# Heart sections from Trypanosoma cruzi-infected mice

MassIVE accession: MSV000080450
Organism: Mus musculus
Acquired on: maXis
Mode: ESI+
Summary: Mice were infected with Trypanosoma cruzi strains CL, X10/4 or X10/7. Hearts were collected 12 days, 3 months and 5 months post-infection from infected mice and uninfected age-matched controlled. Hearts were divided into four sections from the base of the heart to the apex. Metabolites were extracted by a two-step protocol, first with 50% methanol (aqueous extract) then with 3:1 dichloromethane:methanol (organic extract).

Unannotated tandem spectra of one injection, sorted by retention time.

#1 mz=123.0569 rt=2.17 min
{78.0344, 7},{79.0546, 4},{80.0514, 79},{81.0535, 4},{96.0457, 12},{106.0334, 4},{123.0567, 100}

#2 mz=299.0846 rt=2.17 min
{82.0691, 6},{83.0623, 9},{84.0457, 13},{84.0825, 82},{85.0869, 7},{86.0986, 33},{88.0408, 5},{93.0463, 9},{94.0386, 5},{95.0612, 6},{97.0309, 5},{98.0630, 6},{110.0732, 38},{111.0713, 5},{112.0883, 4},{116.0714, 8},{119.0371, 21},{120.0825, 8},{129.1042, 25},{130.0892, 4},{136.0632, 100},{137.0466, 6},{185.1100, 5}

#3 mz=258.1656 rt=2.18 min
{84.0435, 9},{84.0827, 100},{86.0971, 14},{95.0605, 11},{110.0724, 18},{112.0845, 7},{120.0826, 6},{129.1050, 17},{130.0905, 6},{136.0764, 6},{138.0710, 6},{166.0646, 4},{204.1345, 4},{219.1446, 4}

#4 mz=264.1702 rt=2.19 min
{84.0445, 15},{84.0830, 100},{85.0682, 5},{85.0879, 13},{86.0970, 20},{91.0572, 5},{95.0616, 5},{98.0563, 6},{102.0926, 5},{103.0547, 16},{110.0716, 17},{112.0876, 7},{116.0702, 12},{120.0829, 17},{122.0727, 16},{127.0847, 8},{129.1021, 28},{130.0937, 12},{136.0802, 6},{138.1269, 8},{157.1077, 15},{158.0932, 11},{175.1195, 21},{180.1120, 9},{187.0746, 10},{195.1106, 8},{208.1128, 6},{215.1157, 8}

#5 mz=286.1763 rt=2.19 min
{83.0713, 6},{84.0462, 18},{84.0826, 100},{85.0840, 6},{86.0986, 25},{92.8974, 5},{93.0451, 7},{95.0609, 6},{96.0489, 4},{98.0969, 4},{103.0551, 6},{108.0843, 8},{110.0734, 32},{112.0872, 6},{116.0731, 7},{123.1150, 5},{126.0581, 5},{127.0877, 13},{129.1035, 19},{130.0999, 5},{141.1028, 5},{169.1365, 5},{173.0958, 13},{184.1318, 5},{207.1386, 4},{212.1337, 5},{214.1421, 4},{268.1839, 5}

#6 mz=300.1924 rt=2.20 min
{84.0459, 12},{84.0825, 100},{86.0978, 27},{93.0459, 8},{110.0727, 40},{116.0718, 5},{120.0813, 5},{129.1043, 25},{130.1097, 5},{136.0699, 10},{187.1106, 12}

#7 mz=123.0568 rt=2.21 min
{78.0347, 7},{80.0509, 87},{96.0457, 16},{123.0572, 100}

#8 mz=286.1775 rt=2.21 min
{81.0707, 6},{82.0657, 6},{83.0619, 8},{84.0460, 12},{84.0824, 100},{85.0678, 6},{85.0860, 7},{86.0989, 29},{93.0457, 7},{95.0883, 5},{100.0752, 5},{110.0717, 22},{112.0841, 6},{116.0749, 6},{120.0844, 8},{123.1206, 5},{125.0703, 7},{127.0885, 5},{129.1029, 14},{130.0677, 7},{130.0888, 10},{138.1300, 9},{143.0765, 4},{166.1238, 5},{173.0919, 8},{175.1179, 5},{229.1550, 7},{256.1740, 5}

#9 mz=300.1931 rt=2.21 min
{82.0665, 5},{84.0460, 7},{84.0828, 100},{86.0979, 32},{88.0421, 4},{110.0719, 26},{111.0761, 5},{112.0878, 8},{116.0723, 9},{120.0530, 4},{120.0831, 10},{129.1026, 28},{130.1113, 5},{136.0634, 21},{158.0924, 5},{169.1369, 5},{187.1098, 10}

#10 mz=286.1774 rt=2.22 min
{81.0716, 6},{82.0660, 6},{84.0468, 6},{84.0824, 100},{86.0973, 12},{88.0427, 6},{99.0927, 7},{105.0469, 5},{110.0746, 33},{112.0925, 6},{116.0715, 8},{120.0813, 11},{127.0870, 22},{129.1043, 23},{136.0771, 9},{140.1418, 6},{146.0896, 5},{155.0832, 11},{156.0354, 5},{156.0710, 7},{159.0913, 7},{171.0847, 5},{175.1209, 5},{181.0962, 8},{185.0997, 7},{186.1000, 6},{214.0975, 10},{243.0941, 5}

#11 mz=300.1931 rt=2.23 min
{83.0597, 10},{84.0259, 7},{84.0464, 13},{84.0828, 100},{86.0982, 37},{88.0390, 8},{93.0448, 11},{98.0232, 7},{99.0941, 7},{103.0547, 11},{105.0458, 6},{110.0725, 61},{111.0932, 7},{116.0702, 8},{120.0836, 20},{126.1040, 8},{129.1038, 29},{130.0713, 7},{130.0891, 9},{136.0623, 41},{138.0521, 7},{175.1198, 8},{185.1000, 7},{187.1093, 16},{201.1294, 11},{229.1540, 12},{276.1560, 9},{300.1891, 12}

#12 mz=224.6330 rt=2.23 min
{81.0692, 10},{84.0826, 100},{103.0548, 39},{109.0636, 11},{110.0697, 13},{110.0985, 19},{113.9632, 7},{116.0719, 9},{120.0826, 61},{121.0875, 6},{123.1175, 19},{124.0787, 12},{126.1306, 9},{127.0897, 10},{130.0649, 14},{131.9768, 8},{149.0588, 8},{163.1224, 12},{179.9168, 12},{180.1073, 10},{196.1169, 19}

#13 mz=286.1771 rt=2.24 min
{82.0644, 10},{84.0470, 15},{84.0822, 100},{85.0857, 15},{88.0408, 16},{88.9538, 10},{108.0440, 21},{110.0738, 14},{116.0692, 21},{120.0775, 10},{122.0617, 19},{124.0710, 11},{127.0888, 16},{129.1060, 35},{130.0698, 14},{142.0346, 10},{155.1246, 12},{158.0935, 12},{161.0706, 21},{175.1194, 20},{184.1361, 15},{214.0951, 35},{223.1433, 10},{229.1553, 35},{233.0953, 11},{243.1053, 14},{254.1629, 11},{271.1812, 11}

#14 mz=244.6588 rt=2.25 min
{83.0508, 9},{84.0460, 57},{84.0825, 85},{85.0303, 100},{86.0312, 12},{86.0985, 24},{101.1112, 5},{102.0926, 4},{116.0713, 4},{129.1043, 22},{130.0864, 6},{147.1128, 5},{185.0844, 15},{197.1344, 7},{226.1503, 5}

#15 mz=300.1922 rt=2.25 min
{81.0412, 24},{84.0464, 41},{84.0817, 68},{85.0402, 23},{85.0786, 24},{86.0964, 81},{89.0389, 20},{103.0578, 52},{110.0720, 56},{116.0709, 31},{120.0805, 100},{129.1002, 38},{130.0861, 20},{134.0636, 26},{136.0609, 28},{136.0819, 24},{137.0689, 30},{156.0750, 48},{157.0740, 26},{158.0818, 40},{159.0970, 33},{187.1108, 51},{193.1071, 21},{207.0760, 39},{223.1565, 29},{226.1564, 32},{243.0422, 40},{253.1720, 38}

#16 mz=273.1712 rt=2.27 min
{79.0544, 6},{82.0755, 6},{83.0645, 5},{84.0455, 32},{84.0826, 100},{85.0655, 5},{86.0976, 15},{88.0446, 4},{95.0134, 5},{97.0751, 5},{98.0618, 5},{99.1038, 5},{102.0583, 5},{110.0277, 4},{110.0741, 8},{120.0816, 8},{124.1136, 7},{124.8569, 6},{129.1034, 23},{141.0671, 5},{156.1047, 5},{187.1057, 5},{201.1169, 5},{206.1332, 6},{224.0985, 5},{231.1716, 5},{261.1152, 4}

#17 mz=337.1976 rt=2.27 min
{81.0468, 12},{82.0654, 7},{83.0634, 4},{84.0471, 18},{84.0826, 86},{86.0979, 52},{91.0565, 7},{102.0591, 7},{103.0529, 6},{110.0722, 100},{111.0786, 8},{117.0552, 4},{120.0823, 27},{127.0868, 6},{129.1046, 33},{130.0688, 6},{141.1032, 5},{148.0887, 6},{152.0862, 4},{159.0913, 7},{167.0954, 6},{173.1311, 9},{183.1503, 6},{203.0891, 5},{214.1341, 4},{226.1557, 6},{239.1156, 8},{302.1314, 4}

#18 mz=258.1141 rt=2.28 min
{79.0546, 23},{81.0706, 28},{84.0822, 22},{86.0084, 13},{86.0979, 98},{86.9924, 20},{93.0721, 11},{98.9879, 20},{104.1078, 22},{112.0884, 11},{125.0021, 100},{129.1043, 12},{130.0671, 26},{132.0103, 13},{135.0854, 13},{141.0729, 11},{142.0686, 11},{150.0908, 14},{154.0224, 15},{154.1230, 25},{157.0755, 15},{166.1093, 13},{173.0747, 12},{184.0744, 100},{212.1101, 31},{216.0324, 11},{225.1112, 13},{258.1106, 18}

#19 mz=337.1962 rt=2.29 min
{82.0670, 7},{83.0613, 5},{84.0469, 24},{84.0828, 100},{86.0989, 31},{91.0559, 20},{93.0474, 7},{94.0658, 6},{95.0591, 14},{99.0912, 5},{110.0728, 35},{111.0892, 6},{116.0753, 6},{120.0831, 24},{121.0825, 5},{123.0906, 5},{129.1008, 15},{130.0665, 8},{155.0510, 5},{157.1037, 6},{159.0930, 13},{167.0953, 5},{177.0769, 7},{183.1494, 6},{193.1066, 6},{209.1324, 8},{280.1794, 5},{335.0999, 4}

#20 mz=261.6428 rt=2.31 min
{80.0577, 9},{81.0698, 16},{82.0655, 9},{84.0830, 100},{85.0870, 9},{86.0072, 10},{88.0205, 16},{103.0545, 25},{110.0747, 12},{115.0560, 16},{116.0539, 10},{116.0681, 15},{120.0828, 70},{124.1118, 8},{125.0749, 13},{129.1077, 8},{130.0652, 9},{130.1070, 8},{140.1204, 8},{154.1008, 9},{169.0796, 11},{174.0222, 9},{183.0257, 8},{199.1180, 8},{203.0021, 9},{227.1578, 8},{241.1470, 8},{245.0844, 9}

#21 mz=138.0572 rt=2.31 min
{78.0351, 10},{79.0441, 10},{80.0501, 3},{93.0590, 2},{96.0462, 28},{106.0303, 2},{108.0466, 4},{111.0331, 2},{124.0423, 4},{138.0571, 100}

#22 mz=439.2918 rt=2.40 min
{81.0749, 14},{84.0462, 54},{84.0815, 50},{86.0991, 100},{93.0849, 15},{98.0630, 25},{101.0754, 18},{110.0760, 28},{120.0543, 15},{120.0841, 15},{125.0018, 40},{128.0463, 14},{129.1026, 45},{148.0284, 19},{149.1144, 14},{155.0509, 18},{159.0934, 15},{162.0190, 22},{169.1373, 23},{184.0733, 56},{187.1095, 22},{207.1491, 15},{211.1451, 43},{229.1593, 48},{240.1425, 15},{240.1750, 14},{326.2013, 22},{363.1764, 19}

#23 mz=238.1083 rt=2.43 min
{95.0852, 11},{103.0564, 21},{118.0637, 11},{120.0845, 100},{121.0316, 5},{121.0893, 11},{130.0680, 8},{149.1325, 7},{166.0894, 5},{182.1215, 7},{194.0962, 9}

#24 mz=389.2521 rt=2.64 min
{79.0556, 15},{84.0834, 15},{97.0158, 21},{104.0510, 14},{106.0755, 10},{115.0007, 8},{132.0109, 6},{169.0668, 10},{175.1461, 11},{193.1238, 17},{205.1350, 22},{337.2447, 13},{386.8482, 15},{389.2504, 100}

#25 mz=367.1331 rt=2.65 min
{76.0229, 10},{87.0267, 25},{91.0559, 100},{98.0235, 13},{103.0523, 11},{109.0679, 12},{114.0377, 86},{115.0211, 17},{125.0005, 10},{125.0361, 10},{126.0363, 12},{127.0496, 11},{138.0367, 11},{154.0303, 19},{160.0459, 82},{162.0453, 11},{164.0591, 11},{172.0400, 18},{183.1541, 11},{185.0711, 11},{200.0361, 12},{202.0378, 11},{217.0682, 45},{220.0438, 28},{300.0736, 17},{335.1143, 18},{336.1191, 11},{367.1313, 15}

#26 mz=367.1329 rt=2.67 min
{84.0496, 7},{86.0093, 7},{87.0239, 15},{88.0285, 8},{91.0551, 100},{98.0261, 7},{114.0369, 36},{115.0413, 14},{125.0366, 14},{130.0654, 11},{131.0538, 16},{131.0844, 7},{134.0202, 16},{152.0359, 11},{154.0304, 7},{160.0437, 45},{160.0759, 7},{171.0109, 7},{172.0429, 9},{174.0407, 13},{190.0858, 7},{202.0211, 7},{202.9769, 9},{217.0653, 24},{218.0763, 7},{220.0408, 27},{255.1157, 8},{335.0956, 11}

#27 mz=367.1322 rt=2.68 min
{80.0487, 11},{81.0705, 14},{84.0449, 9},{87.0290, 10},{88.0359, 7},{89.0155, 10},{91.0542, 100},{92.0578, 19},{96.0482, 10},{102.0363, 11},{105.0717, 9},{114.0386, 38},{117.0609, 9},{129.0718, 12},{134.0188, 9},{157.0779, 8},{160.0453, 33},{172.0450, 10},{173.0563, 8},{181.0969, 8},{203.0867, 16},{210.1840, 8},{217.0604, 50},{218.0648, 9},{220.0427, 47},{220.7489, 8},{254.0669, 7},{335.1046, 10}

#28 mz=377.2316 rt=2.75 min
{80.0635, 4},{81.0725, 7},{91.0546, 6},{115.0540, 3},{117.0697, 3},{120.0843, 4},{123.1062, 4},{130.0738, 4},{142.0753, 4},{159.0388, 3},{159.1261, 5},{164.0801, 4},{171.1208, 3},{184.0799, 2},{264.0726, 5},{276.2076, 2},{303.2334, 2},{315.1920, 3},{359.2278, 11},{360.2211, 7},{373.1437, 2},{375.2332, 6},{377.2315, 100}

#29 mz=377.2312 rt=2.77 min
{84.0827, 9},{87.0270, 7},{91.0552, 15},{93.0597, 7},{93.0749, 10},{105.0734, 18},{115.0588, 11},{131.0835, 9},{135.1218, 11},{145.1104, 12},{151.0526, 9},{157.0996, 8},{181.0902, 13},{183.0935, 8},{195.2282, 7},{203.1481, 7},{215.1848, 8},{217.1415, 10},{219.8275, 7},{227.1808, 7},{239.1741, 11},{303.2455, 7},{317.2173, 8},{318.1247, 6},{335.2298, 7},{359.2221, 27},{375.2153, 52},{377.2292, 100}

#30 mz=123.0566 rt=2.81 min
{80.0509, 100},{96.0473, 20},{106.0327, 4},{123.0575, 97}

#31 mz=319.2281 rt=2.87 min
{77.0333, 18},{79.0558, 54},{81.0714, 100},{83.0888, 16},{85.0692, 17},{91.0563, 89},{93.0693, 24},{95.0489, 30},{105.0726, 43},{116.0621, 19},{118.0826, 15},{119.0853, 48},{121.0692, 27},{128.0616, 14},{129.0704, 47},{130.0828, 14},{131.0901, 31},{133.0736, 17},{143.0842, 22},{144.1036, 14},{145.0663, 16},{145.1011, 44},{157.1027, 55},{159.0857, 18},{169.1026, 14},{185.0946, 17},{200.1187, 17},{241.1944, 17}

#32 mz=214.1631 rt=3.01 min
{75.0267, 11},{76.0245, 10},{77.0093, 8},{79.0226, 100},{81.0040, 21},{85.0460, 8},{89.0404, 9},{93.0344, 10},{95.0128, 5},{96.0156, 6},{110.9170, 7},{111.0432, 5},{113.0796, 9},{117.0745, 23},{122.0840, 8},{129.0493, 29},{129.0699, 18},{130.0716, 12},{130.9402, 14},{146.9996, 10},{156.0911, 15},{172.0596, 9},{196.1255, 4}

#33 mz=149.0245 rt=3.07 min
{80.0622, 4},{93.0368, 5},{107.9624, 4},{111.0446, 11},{121.0347, 84},{122.0346, 4},{122.0453, 7},{149.0247, 100}

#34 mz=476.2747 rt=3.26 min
{79.0570, 47},{83.0491, 23},{84.0800, 14},{85.0555, 17},{86.0994, 22},{91.0546, 38},{93.0707, 37},{95.0506, 16},{95.0867, 49},{98.0596, 23},{98.9875, 23},{107.0873, 14},{111.0843, 12},{112.9890, 12},{117.0676, 18},{121.1048, 21},{135.1168, 13},{169.0864, 13},{184.0777, 43},{274.1167, 14},{305.2671, 16},{311.2586, 21},{335.2577, 55},{336.2640, 36},{431.2185, 29},{433.2440, 17},{458.2637, 25},{476.2733, 100}

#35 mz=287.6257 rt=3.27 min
{79.0544, 15},{86.0973, 94},{88.1047, 12},{91.0552, 21},{93.0724, 16},{95.0515, 23},{98.9849, 31},{104.1069, 50},{114.9694, 15},{124.9999, 100},{128.9878, 11},{134.9726, 12},{140.9839, 39},{142.9751, 11},{153.9939, 12},{170.9143, 12},{172.9518, 15},{184.0734, 57},{184.9887, 11},{185.0800, 24},{188.9285, 19},{199.9395, 38},{214.9389, 31},{222.9480, 14},{223.9924, 13},{240.1017, 19},{256.0041, 20},{273.0189, 20}

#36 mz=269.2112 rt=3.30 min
{79.0547, 85},{80.0646, 9},{81.0743, 48},{85.0656, 9},{86.0955, 13},{91.0560, 47},{93.0708, 100},{95.0521, 8},{95.0849, 50},{96.0505, 7},{104.1061, 10},{105.0436, 8},{105.0721, 16},{107.0863, 28},{107.9815, 9},{108.0915, 9},{110.1087, 13},{112.0873, 9},{121.0652, 12},{129.0718, 9},{131.0860, 20},{136.0805, 8},{140.9926, 16},{142.0785, 9},{165.0368, 12},{201.0001, 10},{206.9363, 7},{210.9548, 8}

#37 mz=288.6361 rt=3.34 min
{81.0708, 35},{86.0978, 92},{91.0567, 20},{98.9862, 46},{102.0933, 23},{104.1070, 20},{124.9996, 91},{140.9839, 75},{142.9762, 21},{143.0062, 21},{149.0113, 18},{152.9951, 18},{153.9928, 19},{154.9999, 42},{155.9907, 18},{167.0020, 20},{168.9968, 19},{169.0168, 18},{184.0750, 100},{188.9262, 21},{190.9627, 19},{199.9408, 41},{201.9348, 18},{206.9272, 21},{214.9417, 26},{224.0025, 22},{240.0988, 29},{256.0104, 28}

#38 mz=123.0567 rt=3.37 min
{78.0352, 8},{80.0510, 58},{81.0535, 4},{90.9505, 2},{95.0637, 2},{96.0457, 16},{123.0569, 100}

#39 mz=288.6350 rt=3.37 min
{79.0563, 33},{80.0615, 12},{81.0706, 20},{86.0979, 100},{91.0548, 19},{93.0712, 25},{95.0520, 14},{98.9877, 13},{102.0919, 25},{104.1068, 41},{125.0006, 78},{131.0023, 18},{140.9868, 14},{142.9803, 16},{143.0020, 16},{177.0192, 15},{184.0732, 66},{187.9312, 14},{188.9285, 23},{199.9398, 47},{214.9431, 48},{225.9477, 11},{231.9268, 17},{231.9539, 12},{232.9517, 18},{240.1006, 22},{256.0061, 39},{274.0335, 20}

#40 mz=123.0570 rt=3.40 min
{78.0347, 4},{80.0517, 49},{90.9513, 3},{96.0464, 13},{106.0751, 3},{123.0567, 100}

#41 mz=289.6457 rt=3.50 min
{81.0706, 46},{86.0986, 67},{95.0859, 21},{98.9858, 18},{102.0920, 34},{104.1091, 49},{107.0892, 13},{124.9998, 30},{140.9890, 32},{145.9828, 15},{155.0001, 13},{161.0114, 14},{163.9954, 15},{169.9214, 15},{184.0749, 100},{188.9238, 15},{199.9405, 44},{205.9406, 14},{213.9469, 17},{214.9422, 24},{223.9972, 14},{231.9269, 16},{231.9541, 31},{232.9498, 14},{240.1035, 30},{256.0223, 22},{259.9958, 13},{272.9658, 14}

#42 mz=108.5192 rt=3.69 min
{74.9397, 15},{87.0064, 14},{93.0047, 21},{94.9441, 9},{97.0105, 100},{107.0158, 17}

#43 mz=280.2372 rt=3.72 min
{79.0570, 7},{81.0730, 10},{119.0869, 4},{121.0329, 29},{149.0238, 100},{150.0278, 7}

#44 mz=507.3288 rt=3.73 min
{79.0576, 7},{81.0699, 7},{83.0873, 9},{84.0452, 7},{84.0827, 6},{86.0989, 28},{87.0997, 4},{93.0701, 16},{97.1019, 5},{98.9829, 21},{102.0562, 19},{104.1079, 15},{109.1106, 7},{111.0822, 5},{112.0534, 6},{120.0687, 6},{120.0935, 4},{142.0612, 18},{155.0133, 15},{167.1441, 4},{184.0786, 9},{273.0868, 6},{311.2580, 17},{367.3229, 10},{421.2132, 6},{422.2213, 5},{450.2582, 4},{507.3290, 100}

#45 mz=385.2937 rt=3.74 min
{108.9481, 11},{119.0881, 13},{129.0500, 12},{129.1032, 12},{130.0485, 17},{141.0201, 10},{151.0033, 9},{157.9851, 24},{164.9129, 12},{168.8155, 11},{176.9890, 18},{178.9894, 10},{191.0020, 10},{205.0282, 12},{220.8862, 11},{222.1174, 9},{223.0133, 13},{227.0829, 32},{239.1156, 12},{251.0593, 17},{258.9646, 10},{283.1456, 18},{285.1492, 10},{285.8403, 13},{368.2881, 11},{383.2039, 13},{383.2859, 10},{385.2918, 100}

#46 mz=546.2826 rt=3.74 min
{79.0556, 19},{81.0704, 19},{83.0876, 7},{86.0981, 58},{87.0998, 5},{88.0408, 35},{91.0554, 32},{93.0714, 15},{95.0865, 11},{98.9856, 38},{104.1092, 33},{105.0474, 6},{105.0723, 10},{107.0861, 6},{116.9930, 6},{117.0730, 5},{119.0865, 4},{121.0647, 6},{125.0014, 52},{143.0121, 4},{184.0743, 100},{247.2102, 4},{269.2256, 4},{361.2738, 5},{363.2929, 10}

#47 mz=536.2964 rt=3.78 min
{79.0561, 8},{81.0715, 38},{84.0449, 7},{84.0855, 9},{86.1002, 9},{91.0540, 8},{93.0713, 18},{95.0861, 21},{97.1068, 11},{98.9855, 22},{102.0568, 100},{105.0697, 8},{121.1040, 8},{123.1213, 9},{136.0143, 10},{143.0897, 8},{161.0100, 7},{166.1304, 10},{179.1374, 10},{184.0723, 14},{262.0526, 9},{265.1741, 10},{293.1906, 7},{335.2564, 11},{337.2753, 23},{339.2899, 8},{367.2182, 9},{534.3522, 8}

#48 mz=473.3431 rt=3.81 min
{78.0477, 4},{81.0689, 6},{82.0740, 4},{91.0522, 7},{112.0550, 7},{119.0870, 11},{121.1023, 6},{129.0928, 8},{147.0016, 5},{163.1118, 4},{169.1058, 6},{210.1622, 6},{216.9955, 5},{246.9162, 6},{253.0409, 6},{257.9754, 6},{282.8204, 5},{307.1555, 5},{309.1611, 6},{325.2177, 4},{327.8948, 5},{398.9821, 7},{410.3588, 5},{412.3074, 4},{414.3277, 5},{465.2530, 6},{471.3265, 4},{473.3434, 100}

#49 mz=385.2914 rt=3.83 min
{81.0725, 9},{83.0496, 8},{86.0990, 9},{93.0744, 11},{109.0598, 6},{119.0485, 11},{131.0889, 7},{131.9925, 8},{171.0223, 12},{175.0265, 7},{181.0242, 6},{184.0715, 6},{194.1301, 10},{199.1081, 7},{200.0170, 8},{223.0587, 6},{226.1534, 6},{279.2339, 6},{296.7818, 3},{299.0660, 7},{311.1153, 6},{381.8770, 3},{383.2750, 4},{385.2926, 100}

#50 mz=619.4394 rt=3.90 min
{79.0564, 6},{81.0312, 2},{81.0710, 9},{89.0617, 2},{90.0626, 2},{91.0556, 7},{92.0596, 2},{93.0704, 4},{95.0882, 5},{98.9848, 11},{101.0619, 2},{105.0711, 5},{107.0862, 3},{109.0322, 2},{109.1029, 2},{119.0847, 3},{123.0774, 2},{129.0569, 6},{129.1021, 2},{135.1188, 2},{143.0890, 2},{184.0718, 3},{185.1284, 2},{361.2748, 6},{362.2823, 3},{437.2363, 2},{497.1465, 2},{619.4397, 100}

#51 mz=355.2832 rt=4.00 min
{79.0527, 13},{81.0715, 26},{83.0605, 15},{87.0280, 11},{91.0397, 19},{91.0596, 20},{107.0592, 13},{111.8563, 14},{112.9526, 11},{120.9573, 14},{120.9915, 12},{124.0894, 13},{125.0072, 13},{146.0051, 13},{151.0051, 13},{169.0758, 14},{174.0602, 10},{177.0031, 11},{180.0733, 12},{196.1124, 12},{207.0540, 10},{216.9653, 12},{221.0466, 12},{226.1582, 11},{254.1015, 13},{334.6742, 17},{353.2604, 13},{355.2844, 100}
